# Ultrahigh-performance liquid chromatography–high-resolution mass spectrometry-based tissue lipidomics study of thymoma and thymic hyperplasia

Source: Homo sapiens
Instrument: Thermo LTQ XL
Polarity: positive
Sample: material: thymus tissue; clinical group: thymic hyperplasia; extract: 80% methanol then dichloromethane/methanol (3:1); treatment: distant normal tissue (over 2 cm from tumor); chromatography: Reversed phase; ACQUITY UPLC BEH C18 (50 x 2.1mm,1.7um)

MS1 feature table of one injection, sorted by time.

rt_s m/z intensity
885 384.337 2.7e4
885 682.485 7.4e3
885 784.621 5.6e3
885 765.642 5.5e3
885 430.398 4.1e3
885 780.680 3.6e3
885 197.027 3.2e3
886 656.581 1.4e4
886 664.455 6.2e3
886 630.622 4.4e3
886 947.771 3.6e3
886 808.663 3.0e3
886 232.050 2.8e3
887 151.035 6.4e3
887 128.070 3.1e3
887 1048.800 3.0e3
887 814.603 2.8e3
887 315.523 2.8e3
888 841.714 1.7e4
888 928.758 7.7e3
888 974.747 4.0e3
888 158.964 2.9e3
888 918.738 2.7e3
889 251.144 1.7e4
889 803.700 6.2e3
890 663.452 1.5e4
890 837.680 1.4e4
890 200.145 8.6e3
890 604.601 8.3e3
890 721.644 6.1e3
890 816.661 5.6e3
890 312.017 4.8e3
890 781.636 4.6e3
890 203.928 3.6e3
890 850.673 3.2e3
890 844.676 3.2e3
890 117.146 3.0e3
891 828.691 2.8e4
891 790.558 1.4e4
891 885.662 1.3e4
891 667.671 1.1e4
891 764.638 1.1e4
891 198.276 1.0e4
891 644.595 8.3e3
891 946.769 7.8e3
891 902.743 7.5e3
891 385.339 6.2e3
891 816.731 5.9e3
891 765.576 5.4e3
891 953.652 4.5e3
891 1046.808 4.4e3
891 712.608 4.2e3
891 283.019 4.2e3
891 429.379 3.9e3
891 334.112 3.8e3
891 404.313 3.1e3
892 736.644 2.3e4
892 693.686 2.1e4
892 630.616 9.5e3
892 670.610 9.4e3
892 429.470 5.9e3
892 800.573 5.4e3
892 929.762 5.2e3
892 966.309 5.1e3
892 273.494 4.7e3
892 331.340 4.6e3
892 307.055 4.4e3
892 753.642 4.0e3
892 899.652 3.7e3
892 181.102 3.6e3
892 272.223 3.1e3
893 708.613 4.0e4
893 682.597 3.5e4
893 198.272 1.2e4
893 598.575 9.5e3
893 838.684 8.2e3
893 572.441 6.5e3
893 1031.967 3.9e3
893 822.679 2.8e3
893 198.353 2.7e3
893 605.607 2.7e3
894 710.629 2.0e4
894 762.659 6.9e3
894 764.572 6.7e3
894 713.568 5.0e3
894 815.742 4.9e3
894 338.321 4.3e3
894 767.667 3.4e3
894 568.566 3.3e3
894 158.118 2.9e3
895 734.628 1.3e4
895 694.689 1.0e4
895 338.332 9.3e3
895 339.332 5.3e3
895 384.317 4.5e3
895 151.061 4.2e3
895 754.654 4.0e3
895 838.704 3.5e3
895 450.319 2.8e3
896 772.272 8.2e3
896 429.427 4.1e3
896 729.541 4.0e3
896 428.391 3.9e3
896 884.733 3.4e3
896 684.202 3.2e3
896 957.796 3.1e3
896 172.097 2.8e3
896 956.799 2.8e3
897 964.899 1.0e4
897 537.534 3.5e3
897 178.159 3.5e3
897 211.092 3.0e3
897 760.644 3.0e3
898 429.479 6.1e3
898 200.141 4.0e3
898 834.679 3.7e3
898 861.734 3.5e3
899 812.696 3.3e4
899 906.258 2.3e4
899 780.669 6.8e3
899 918.739 3.5e3
900 429.395 1.4e4
900 815.678 9.4e3
900 802.630 8.8e3
900 735.631 7.6e3
900 956.789 4.5e3
900 318.943 3.9e3
900 171.992 3.9e3
900 966.324 3.7e3
900 384.383 3.4e3
900 237.087 3.2e3
900 618.450 3.1e3
900 597.600 3.1e3
900 424.301 2.7e3
900 300.202 2.6e3
901 429.415 2.0e4
901 385.359 7.7e3
901 950.802 6.2e3
901 384.373 5.9e3
901 919.916 5.4e3
901 923.773 5.3e3
901 949.789 5.2e3
901 910.746 3.7e3
901 144.065 3.0e3
901 127.086 2.7e3
902 384.337 2.3e4
902 620.633 1.1e4
902 200.147 8.4e3
902 854.704 3.2e3
902 407.339 3.1e3
903 878.743 5.1e3
903 139.050 4.2e3
903 384.380 4.1e3
903 795.700 3.9e3
903 976.815 3.6e3
903 739.626 3.2e3
904 198.275 1.2e4
904 384.324 7.2e3
904 624.628 6.7e3
904 778.654 5.7e3
904 806.685 4.1e3
905 818.718 1.2e4
905 922.770 1.0e4
905 948.785 8.2e3
905 384.369 8.1e3
905 880.759 4.9e3
905 133.105 4.4e3
905 294.982 4.4e3
905 224.956 4.1e3
905 769.674 3.8e3
905 1071.328 3.5e3
905 339.327 3.3e3
905 431.384 3.1e3
905 241.583 3.0e3
905 124.039 2.8e3
906 384.330 1.1e4
906 200.145 8.7e3
906 429.423 7.6e3
906 818.731 5.0e3
906 471.451 4.7e3
906 198.191 2.6e3
907 134.987 8.3e3
907 596.596 6.8e3
907 629.554 3.0e3
907 696.611 2.8e3
908 636.628 2.4e4
908 958.805 9.9e3
908 274.018 2.7e3
908 139.058 2.7e3
908 625.630 2.6e3
909 904.759 3.0e4
909 932.790 2.7e4
909 829.715 2.2e4
909 338.334 7.7e3
909 860.733 5.8e3
909 429.488 5.2e3
909 429.432 3.9e3
909 286.238 3.6e3
909 662.644 3.6e3
909 936.731 3.2e3
909 128.070 3.0e3
909 113.071 2.8e3
909 681.687 2.6e3
910 910.718 5.5e3
910 925.688 4.9e3
910 213.005 4.9e3
910 444.423 4.6e3
910 814.709 4.5e3
910 781.672 4.5e3
910 790.669 4.3e3
910 193.974 3.9e3
910 937.744 3.4e3
910 675.674 3.3e3
910 158.118 3.3e3
910 638.572 2.7e3
911 930.775 1.7e4
911 794.686 9.2e3
911 822.717 3.9e3
911 331.340 3.7e3
911 668.655 3.2e3
912 959.808 6.3e3
912 565.565 4.9e3
912 284.295 4.4e3
912 786.636 4.3e3
912 834.717 3.9e3
912 136.062 2.9e3
912 782.650 2.8e3
912 876.731 2.7e3
912 807.688 2.6e3
913 642.602 2.5e4
913 647.557 1.1e4
913 384.364 9.0e3
913 913.766 7.0e3
913 200.146 6.6e3
913 935.729 5.1e3
913 698.254 4.4e3
913 338.323 4.0e3
913 966.345 3.9e3
913 318.943 3.8e3
913 786.656 3.4e3
913 384.301 3.2e3
913 389.397 3.1e3
913 158.081 2.9e3
914 909.713 7.5e3
914 628.550 6.2e3
914 429.377 5.4e3
914 808.701 4.5e3
914 826.713 4.5e3
914 879.745 4.1e3
914 229.199 3.6e3
914 951.703 3.6e3
914 151.096 3.5e3
914 131.117 3.1e3
914 171.992 2.7e3
915 670.633 6.2e3
915 608.633 5.0e3
915 935.741 4.5e3
915 384.383 4.1e3
915 663.531 3.5e3
915 139.123 3.2e3
915 618.470 2.8e3
915 172.097 2.7e3
916 684.613 3.0e4
916 211.092 3.2e3
916 943.812 3.1e3
916 550.590 3.0e3
916 192.138 2.6e3
917 205.075 1.8e4
917 429.393 1.0e4
917 200.144 7.6e3
917 713.647 7.2e3
917 144.102 7.2e3
917 671.637 4.4e3
917 679.707 3.8e3
917 174.055 3.5e3
917 157.134 3.4e3
917 338.320 3.4e3
917 891.703 3.3e3
917 384.389 3.2e3
917 686.618 2.8e3
917 301.141 2.8e3
917 384.305 2.8e3
918 940.794 6.8e3
918 731.558 4.6e3
918 334.112 4.6e3
918 431.384 2.8e3
918 401.410 2.5e3
919 116.107 8.7e3
919 794.697 4.0e3
919 182.165 3.1e3
919 151.062 2.7e3
919 618.476 2.7e3
920 764.675 3.1e4
920 738.660 2.3e4
920 847.292 1.3e4
920 886.748 1.1e4
920 685.615 1.0e4
920 385.342 7.4e3
920 757.572 4.5e3
920 917.719 3.3e3
920 951.804 3.2e3
920 404.313 3.1e3
920 861.737 3.0e3
921 846.291 1.4e4
921 741.598 7.1e3
921 715.583 5.9e3
921 197.027 4.7e3
921 172.153 4.6e3
921 212.149 3.7e3
921 117.146 3.0e3
921 142.026 2.8e3
921 835.720 2.6e3
922 912.763 9.0e3
922 619.525 8.8e3
922 791.694 4.8e3
922 774.269 2.7e3
923 980.276 8.3e3
923 863.751 7.0e3
923 672.625 5.9e3
923 339.337 4.1e3
923 625.633 3.2e3
923 384.392 3.1e3
924 915.783 1.0e4
924 695.701 8.2e3
924 789.680 6.5e3
924 632.631 5.4e3
924 908.789 5.1e3
924 286.927 3.7e3
924 921.754 2.6e3
925 843.728 9.2e3
925 334.112 4.3e3
925 429.385 4.0e3
925 796.701 2.8e3
925 947.770 2.6e3
926 762.659 1.9e4
926 790.690 9.5e3
926 180.102 5.6e3
926 768.700 4.0e3
926 837.738 3.7e3
926 111.055 3.1e3
926 879.749 2.9e3
926 142.050 2.8e3
926 114.055 2.6e3
927 914.779 1.8e4
927 788.675 1.6e4
927 889.767 1.5e4
927 429.372 6.9e3
927 429.499 5.3e3
927 909.695 5.1e3
927 330.264 4.4e3
927 279.094 4.0e3
927 830.661 3.6e3
927 455.420 3.3e3
928 906.775 2.5e4
928 104.070 1.0e4
928 121.120 9.7e3
928 961.825 5.7e3
928 272.938 5.4e3
928 911.729 5.1e3
928 123.091 5.0e3
928 645.428 3.2e3
928 699.594 3.1e3
928 186.149 3.0e3
928 505.435 2.6e3
929 934.806 1.6e4
929 944.831 5.6e3
929 927.703 4.4e3
929 937.745 3.8e3
929 156.138 2.9e3
929 187.047 2.8e3
930 814.690 2.0e4
930 842.721 8.8e3
930 966.373 3.9e3
930 724.643 3.5e3
930 835.619 3.4e3
930 836.745 3.1e3
930 953.721 2.7e3
930 259.966 2.7e3
931 933.792 1.4e4
931 960.821 8.8e3
931 429.367 6.3e3
931 175.163 6.3e3
931 867.703 4.9e3
931 295.004 4.9e3
931 429.434 4.2e3
931 429.427 4.2e3
931 838.748 3.8e3
931 962.837 3.7e3
931 200.165 3.5e3
931 325.220 3.0e3
931 869.717 3.0e3
932 892.781 5.0e3
932 158.081 3.2e3
932 866.779 3.2e3
932 684.203 2.8e3
932 925.687 2.6e3
933 862.748 1.2e4
933 384.367 7.9e3
933 424.301 3.1e3
934 102.125 1.1e4
